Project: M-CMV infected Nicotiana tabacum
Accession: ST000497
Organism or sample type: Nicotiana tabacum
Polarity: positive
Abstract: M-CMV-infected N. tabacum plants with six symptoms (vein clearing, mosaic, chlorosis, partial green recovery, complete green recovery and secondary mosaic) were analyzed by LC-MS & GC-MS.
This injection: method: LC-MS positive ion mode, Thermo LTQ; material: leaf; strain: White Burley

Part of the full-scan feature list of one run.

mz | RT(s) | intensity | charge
598.8 | 33 | 1.4e4 | -
669.3 | 33 | 1.4e4 | -
933.6 | 33 | 1.4e4 | -
907.8 | 33 | 1.4e4 | -
505.0 | 33 | 1.3e4 | -
216.2 | 33 | 1.3e4 | -
401.9 | 33 | 1.3e4 | -
873.6 | 33 | 1.3e4 | -
611.5 | 33 | 1.3e4 | -
699.2 | 33 | 1.3e4 | -
472.8 | 33 | 1.2e4 | -
630.9 | 33 | 1.2e4 | -
469.1 | 33 | 1.2e4 | -
536.1 | 33 | 1.2e4 | -
602.1 | 33 | 1.2e4 | -
466.1 | 33 | 1.1e4 | -
700.2 | 33 | 1.1e4 | -
582.4 | 33 | 1.1e4 | -
282.0 | 33 | 1.1e4 | -
290.1 | 33 | 1.1e4 | -
212.6 | 33 | 5.3e4 | -
193.0 | 33 | 3.9e4 | -
223.0 | 33 | 3.8e4 | -
175.8 | 33 | 3.3e4 | -
305.1 | 33 | 2.6e4 | -
444.2 | 33 | 2.3e4 | -
142.1 | 33 | 2.2e4 | -
745.1 | 33 | 2.2e4 | -
704.4 | 33 | 2.2e4 | -
418.3 | 33 | 2.2e4 | -
537.7 | 33 | 2.1e4 | -
590.0 | 33 | 2.0e4 | -
567.5 | 33 | 2.0e4 | -
467.3 | 33 | 1.9e4 | -
513.9 | 33 | 1.9e4 | -
604.9 | 33 | 1.9e4 | -
644.1 | 33 | 1.7e4 | -
645.0 | 33 | 1.6e4 | -
681.9 | 33 | 1.5e4 | -
408.6 | 33 | 1.5e4 | -
286.2 | 33 | 1.5e4 | -
632.3 | 33 | 1.5e4 | -
722.0 | 33 | 1.4e4 | -
716.0 | 33 | 1.4e4 | -
430.0 | 33 | 1.3e4 | -
584.4 | 33 | 1.3e4 | -
257.1 | 33 | 1.3e4 | -
648.0 | 33 | 1.2e4 | -
637.6 | 33 | 1.2e4 | -
484.9 | 33 | 1.1e4 | -
709.8 | 33 | 1.1e4 | -
858.2 | 33 | 1.1e4 | -
592.9 | 33 | 1.1e4 | -
856.0 | 33 | 1.0e4 | -
364.3 | 33 | 6.1e4 | -
248.0 | 33 | 5.7e4 | -
134.1 | 33 | 3.8e4 | -
238.9 | 33 | 2.9e4 | -
177.9 | 33 | 2.7e4 | -
533.6 | 33 | 2.7e4 | -
591.1 | 33 | 2.5e4 | -
349.7 | 33 | 2.3e4 | -
417.4 | 33 | 2.2e4 | -
350.6 | 33 | 2.0e4 | -
378.8 | 33 | 2.0e4 | -
525.6 | 33 | 1.9e4 | -
691.5 | 33 | 1.9e4 | -
610.3 | 33 | 1.8e4 | -
503.7 | 33 | 1.8e4 | -
816.7 | 33 | 1.7e4 | -
645.9 | 33 | 1.7e4 | -
760.1 | 33 | 1.7e4 | -
402.8 | 33 | 1.7e4 | -
789.0 | 33 | 1.6e4 | -
530.1 | 33 | 1.6e4 | -
853.4 | 33 | 1.6e4 | -
394.5 | 33 | 1.5e4 | -
527.2 | 33 | 1.5e4 | -
282.7 | 33 | 1.5e4 | -
517.7 | 33 | 1.5e4 | -
555.7 | 33 | 1.5e4 | -
609.1 | 33 | 1.5e4 | -
441.3 | 33 | 1.4e4 | -
462.0 | 33 | 1.4e4 | -
643.0 | 33 | 1.4e4 | -
487.1 | 33 | 1.3e4 | -
916.9 | 33 | 1.3e4 | -
245.0 | 33 | 1.2e4 | -
780.3 | 33 | 1.2e4 | -
884.9 | 33 | 1.1e4 | -
766.1 | 33 | 1.1e4 | -
671.1 | 33 | 1.1e4 | -
800.0 | 33 | 1.1e4 | -
756.9 | 33 | 1.0e4 | -
216.9 | 34 | 6.1e4 | -
252.0 | 34 | 4.1e4 | -
431.2 | 34 | 2.4e4 | -
487.5 | 34 | 2.3e4 | -
510.8 | 34 | 2.2e4 | -
380.6 | 34 | 2.1e4 | -
